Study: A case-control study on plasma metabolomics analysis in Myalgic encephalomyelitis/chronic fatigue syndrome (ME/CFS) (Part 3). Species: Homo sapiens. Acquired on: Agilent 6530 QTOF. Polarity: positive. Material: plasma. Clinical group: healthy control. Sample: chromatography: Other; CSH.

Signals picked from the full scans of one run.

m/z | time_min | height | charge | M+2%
122.066 | 0.32 | 1.4e4 | - | -
205.087 | 0.32 | 1.0e4 | - | -
198.097 | 0.42 | 4.1e4 | - | -
447.128 | 0.43 | 2.3e4 | - | -
205.091 | 0.43 | 1.0e4 | - | -
144.102 | 0.44 | 4.0e4 | - | -
247.145 | 0.44 | 9.5e3 | - | -
129.102 | 0.45 | 4.0e4 | - | -
162.113 | 0.45 | 2.5e4 | - | -
300.146 | 0.45 | 1.5e4 | - | -
301.143 | 0.45 | 1.4e4 | - | -
195.122 | 0.46 | 5.0e4 | 1 | -
217.104 | 0.46 | 3.0e4 | - | -
173.079 | 0.46 | 2.7e4 | - | -
151.097 | 0.46 | 1.9e4 | - | -
139.053 | 0.46 | 9.7e3 | - | -
388.254 | 0.46 | 9.5e3 | - | -
344.227 | 0.46 | 1.3e4 | - | -
168.122 | 0.46 | 9.6e3 | - | -
239.224 | 0.47 | 2.7e4 | - | -
241.217 | 0.47 | 1.5e4 | - | -
439.212 | 0.47 | 1.3e4 | - | -
209.138 | 0.48 | 1.1e4 | - | -
165.112 | 0.48 | 9.3e3 | - | -
203.138 | 0.49 | 2.9e4 | - | -
283.153 | 0.49 | 1.4e4 | - | -
123.115 | 0.49 | 1.2e4 | - | -
223.152 | 0.49 | 9.8e3 | - | -
130.159 | 0.50 | 5.4e5 | 1 | -
169.121 | 0.50 | 1.2e4 | - | -
215.130 | 0.50 | 1.1e4 | - | -
133.077 | 0.50 | 1.0e4 | - | -
193.141 | 0.50 | 1.0e4 | - | -
217.154 | 0.51 | 1.1e5 | - | -
200.074 | 0.51 | 1.4e4 | - | -
207.158 | 0.54 | 1.6e5 | 1 | -
224.184 | 0.54 | 3.2e4 | - | -
229.141 | 0.54 | 1.9e4 | - | -
244.190 | 0.55 | 3.2e4 | - | -
288.227 | 0.55 | 1.5e4 | - | -
